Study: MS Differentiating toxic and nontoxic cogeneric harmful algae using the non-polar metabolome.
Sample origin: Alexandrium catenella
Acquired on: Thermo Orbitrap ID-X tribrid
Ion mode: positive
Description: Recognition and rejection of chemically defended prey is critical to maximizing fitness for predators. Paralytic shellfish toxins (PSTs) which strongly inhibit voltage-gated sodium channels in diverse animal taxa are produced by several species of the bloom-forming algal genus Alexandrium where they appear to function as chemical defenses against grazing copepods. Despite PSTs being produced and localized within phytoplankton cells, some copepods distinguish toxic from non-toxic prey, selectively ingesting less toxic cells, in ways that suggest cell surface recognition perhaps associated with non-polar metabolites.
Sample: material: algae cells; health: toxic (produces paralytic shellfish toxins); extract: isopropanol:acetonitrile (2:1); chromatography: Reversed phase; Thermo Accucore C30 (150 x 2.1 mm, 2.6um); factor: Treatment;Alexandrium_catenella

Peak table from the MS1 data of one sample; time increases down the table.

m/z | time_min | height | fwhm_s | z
1050.849 | 7.76 | 1.5e6 | 4 | 1
824.734 | 7.76 | 1.4e6 | 4 | -
1010.800 | 7.76 | 9.9e5 | 3 | -
1009.796 | 7.76 | 8.4e5 | 5 | -
1850.472 | 7.76 | 6.8e5 | 6 | -
495.441 | 7.76 | 5.3e5 | 4 | -
999.741 | 7.76 | 3.8e6 | 6 | 1
836.770 | 7.76 | 3.6e6 | 5 | 1
173.448 | 7.76 | 2.1e6 | 3 | -
952.797 | 7.76 | 9.9e5 | 7 | -
1951.481 | 7.76 | 8.8e5 | 4 | -
361.222 | 7.76 | 7.1e5 | 9 | -
746.635 | 7.76 | 5.1e5 | 3 | -
1023.821 | 7.77 | 2.7e6 | 4 | 1
1894.495 | 7.77 | 1.5e6 | 3 | -
1925.464 | 7.77 | 1.0e6 | 3 | 1
672.596 | 7.77 | 8.1e5 | 6 | -
338.342 | 7.77 | 6.5e5 | 12 | -
1147.851 | 7.77 | 6.1e5 | 4 | -
850.786 | 7.78 | 2.2e6 | 4 | 1
1001.836 | 7.78 | 1.6e6 | 4 | -
1134.870 | 7.78 | 1.6e6 | 5 | 1
1010.818 | 7.78 | 8.4e5 | 6 | 1
743.686 | 7.78 | 7.3e5 | 4 | -
986.817 | 7.79 | 2.2e6 | 4 | 1
1769.458 | 7.79 | 2.2e6 | 4 | 1
769.702 | 7.79 | 6.6e5 | 4 | -
976.734 | 7.79 | 4.5e5 | 4 | -
1749.402 | 7.79 | 4.5e5 | 3 | -
1472.092 | 7.80 | 1.7e6 | 4 | 1
1440.444 | 7.80 | 1.6e6 | 3 | 1
1591.381 | 7.80 | 1.0e6 | 6 | 1
1824.430 | 7.80 | 7.2e5 | 3 | 1
1693.428 | 7.81 | 4.8e6 | 3 | 1
1719.443 | 7.81 | 3.8e6 | 4 | 1
1643.413 | 7.81 | 3.5e6 | 4 | 1
820.739 | 7.81 | 3.3e6 | 3 | 1
925.805 | 7.81 | 1.6e6 | 4 | -
1599.440 | 7.81 | 1.1e6 | 3 | 1
899.790 | 7.81 | 8.6e5 | 3 | -
849.774 | 7.81 | 7.9e5 | 4 | -
884.771 | 7.81 | 5.0e5 | 3 | -
1617.397 | 7.82 | 3.0e6 | 3 | 1
878.808 | 7.82 | 1.5e6 | 4 | -
1645.505 | 7.82 | 7.6e5 | 3 | -
921.695 | 7.82 | 6.3e5 | 3 | -
1644.505 | 7.82 | 4.7e5 | 3 | -
874.698 | 7.83 | 4.5e6 | 4 | 1
847.679 | 7.83 | 3.7e6 | 5 | 1
797.663 | 7.83 | 3.6e6 | 4 | 1
1698.384 | 7.83 | 1.0e6 | 3 | 1
1724.399 | 7.83 | 9.7e5 | 3 | 1
1648.368 | 7.83 | 8.9e5 | 3 | 1
830.724 | 7.83 | 8.5e5 | 6 | -
1622.352 | 7.83 | 8.2e5 | 3 | 1
804.708 | 7.84 | 3.6e6 | 4 | 1
1104.895 | 7.84 | 2.3e6 | 3 | 1
1025.757 | 7.84 | 1.4e6 | 4 | 1
1567.382 | 7.84 | 1.3e6 | 4 | 1
848.771 | 7.84 | 9.7e5 | 4 | -
874.785 | 7.84 | 8.9e5 | 3 | -
928.775 | 7.84 | 5.1e5 | 2 | -
1460.093 | 7.84 | 5.0e5 | 3 | 1
865.796 | 7.84 | 4.9e5 | 4 | -
478.389 | 7.85 | 3.2e6 | 4 | 1
1090.880 | 7.85 | 2.8e6 | 4 | 1
1046.817 | 7.85 | 1.5e6 | 5 | 1
492.405 | 7.85 | 1.4e6 | 6 | 1
536.438 | 7.85 | 5.9e5 | 4 | -
458.420 | 7.85 | 4.7e5 | 4 | -
992.857 | 7.85 | 4.7e5 | 3 | -
946.786 | 7.86 | 4.7e6 | 3 | 1
892.797 | 7.86 | 2.1e6 | 4 | 1
866.781 | 7.86 | 1.7e6 | 4 | 1
1447.038 | 7.86 | 1.5e6 | 3 | 1
1160.885 | 7.86 | 1.3e6 | 11 | 1
1148.864 | 7.86 | 8.9e5 | 2 | 1
857.743 | 7.86 | 6.6e5 | 4 | -
1005.867 | 7.86 | 6.3e5 | 2 | -
906.754 | 7.87 | 4.5e6 | 3 | 1
1054.880 | 7.87 | 2.6e6 | 3 | 1
1066.879 | 7.87 | 1.8e6 | 3 | 1
975.741 | 7.87 | 1.5e6 | 3 | 1
1081.898 | 7.87 | 7.0e5 | 3 | -
1594.401 | 7.87 | 6.8e5 | 3 | -
1675.387 | 7.87 | 6.0e5 | 3 | 1
1017.868 | 7.87 | 5.5e5 | 2 | -
1824.505 | 7.87 | 5.2e5 | 2 | -
849.694 | 7.87 | 4.4e6 | 3 | 1
1040.864 | 7.87 | 3.5e6 | 3 | 1
824.682 | 7.87 | 1.5e6 | 7 | -
1072.832 | 7.87 | 1.4e6 | 4 | -
1701.403 | 7.87 | 1.2e6 | 7 | -
886.787 | 7.87 | 6.9e5 | 2 | -
1777.434 | 7.88 | 1.8e6 | 8 | -
1847.506 | 7.88 | 1.7e6 | 3 | 1
900.801 | 7.88 | 1.7e6 | 3 | -
823.679 | 7.88 | 1.6e6 | 6 | -
1726.410 | 7.88 | 1.0e6 | 9 | 1
1645.428 | 7.89 | 4.8e6 | 4 | -
1619.413 | 7.89 | 2.2e6 | 3 | 1
935.781 | 7.89 | 1.8e6 | 5 | 1
545.457 | 7.89 | 1.8e6 | 3 | -
1874.525 | 7.89 | 7.8e5 | 3 | -
950.817 | 7.90 | 4.0e6 | 7 | 1
173.448 | 7.90 | 2.9e6 | 6 | -
1073.836 | 7.90 | 8.4e5 | 4 | -
936.801 | 7.91 | 1.2e6 | 5 | -
902.413 | 7.91 | 1.1e6 | 6 | -
1693.428 | 7.92 | 3.1e6 | 4 | 1
877.728 | 7.92 | 1.3e6 | 3 | -
1512.462 | 7.92 | 1.3e6 | 4 | -
887.193 | 7.92 | 9.2e5 | 5 | -
911.789 | 7.92 | 7.2e5 | 7 | -
549.488 | 7.93 | 4.3e6 | 5 | 1
523.472 | 7.93 | 3.1e6 | 4 | 1
595.472 | 7.93 | 2.5e6 | 4 | 1
173.449 | 7.93 | 2.0e6 | 6 | -
909.764 | 7.93 | 1.4e6 | 6 | -
1702.405 | 7.93 | 8.4e5 | 6 | -
1850.480 | 7.93 | 8.3e5 | 7 | -
623.504 | 7.93 | 6.8e5 | 3 | -
1750.415 | 7.94 | 2.7e6 | 4 | -
856.740 | 7.94 | 1.6e6 | 3 | -
851.713 | 7.94 | 1.1e6 | 4 | -
649.519 | 7.94 | 9.3e5 | 4 | -
901.716 | 7.95 | 2.6e6 | 7 | -
1724.399 | 7.95 | 1.5e6 | 3 | 1
1513.463 | 7.95 | 1.4e6 | 4 | -
754.692 | 7.95 | 1.4e6 | 3 | -
1778.439 | 7.95 | 1.3e6 | 9 | -
915.684 | 7.95 | 8.8e5 | 8 | -
780.708 | 7.96 | 2.2e6 | 6 | 1
937.805 | 7.96 | 8.2e5 | 7 | -
1751.418 | 7.97 | 2.2e6 | 6 | 1
941.827 | 7.97 | 1.9e6 | 6 | -
955.794 | 7.97 | 1.7e6 | 4 | -
1776.431 | 7.97 | 1.6e6 | 7 | -
954.791 | 7.97 | 1.5e6 | 3 | -
764.749 | 7.97 | 1.3e6 | 2 | 1
930.840 | 7.97 | 9.0e5 | 2 | -
889.668 | 7.97 | 8.3e5 | 2 | -
830.724 | 7.97 | 5.3e5 | 6 | -
537.441 | 7.97 | 4.6e5 | 3 | -
1823.506 | 7.98 | 3.0e6 | 4 | 1
1174.880 | 7.98 | 2.7e6 | 4 | 1
790.765 | 7.98 | 2.0e6 | 3 | 1
1849.517 | 7.98 | 1.7e6 | 4 | 1
766.650 | 7.98 | 1.4e6 | 4 | -
1822.495 | 7.98 | 9.0e5 | 2 | -
767.653 | 7.98 | 1.1e6 | 3 | -
1802.447 | 7.98 | 1.1e6 | 3 | 1
279.159 | 7.98 | 8.7e5 | 3 | -
878.873 | 7.98 | 5.6e5 | 3 | -
1073.836 | 7.98 | 4.9e5 | 3 | -
1030.880 | 7.99 | 3.8e6 | 3 | 1
949.796 | 7.99 | 3.6e6 | 4 | -
1040.864 | 7.99 | 2.7e6 | 4 | 1
1054.880 | 7.99 | 2.2e6 | 3 | 1
1098.848 | 7.99 | 1.2e6 | 3 | 1
999.819 | 7.99 | 1.1e6 | 4 | -
975.821 | 7.99 | 1.0e6 | 3 | 1
977.836 | 7.99 | 8.8e5 | 2 | -
1162.901 | 7.99 | 8.8e5 | 3 | 1
1828.461 | 7.99 | 7.5e5 | 2 | 1
1900.542 | 7.99 | 6.5e5 | 2 | -
1727.417 | 7.99 | 6.1e5 | 4 | -
891.886 | 7.99 | 5.9e5 | 3 | -
1072.833 | 7.99 | 4.5e5 | 2 | -
951.741 | 8.00 | 2.4e6 | 3 | 1
1186.901 | 8.00 | 2.0e6 | 4 | 1
975.741 | 8.00 | 1.9e6 | 3 | 1
932.770 | 8.00 | 1.4e6 | 4 | 1
1874.526 | 8.00 | 6.9e5 | 4 | -
958.786 | 8.00 | 6.8e5 | 3 | 1
1854.477 | 8.00 | 4.9e5 | 3 | 1
391.284 | 8.01 | 3.8e6 | 10 | 1
478.389 | 8.01 | 3.4e6 | 5 | 1
492.405 | 8.01 | 1.5e6 | 5 | 1
1409.049 | 8.01 | 8.4e5 | 3 | 1
998.818 | 8.02 | 9.8e5 | 3 | -
1779.447 | 8.02 | 6.1e5 | 6 | 1
981.831 | 8.02 | 4.8e5 | 6 | -
1801.511 | 8.03 | 1.4e6 | 7 | -
1754.445 | 8.03 | 1.3e6 | 3 | 1
968.770 | 8.03 | 9.1e5 | 3 | 1
974.838 | 8.03 | 8.9e5 | 6 | -
891.685 | 8.03 | 5.7e5 | 2 | -
1749.489 | 8.04 | 4.6e6 | 3 | 1
924.802 | 8.04 | 3.7e6 | 4 | 1
882.755 | 8.04 | 3.1e6 | 7 | 1
1775.501 | 8.04 | 2.6e6 | 4 | 1
832.739 | 8.04 | 2.4e6 | 5 | 1
1726.486 | 8.04 | 1.7e6 | 2 | -
1728.429 | 8.04 | 1.0e6 | 4 | 1
1189.920 | 8.04 | 9.1e5 | 9 | -
1805.464 | 8.04 | 7.0e5 | 5 | 1
857.743 | 8.04 | 5.3e5 | 4 | -
934.786 | 8.05 | 4.9e6 | 4 | 1
849.695 | 8.05 | 2.4e6 | 4 | 1
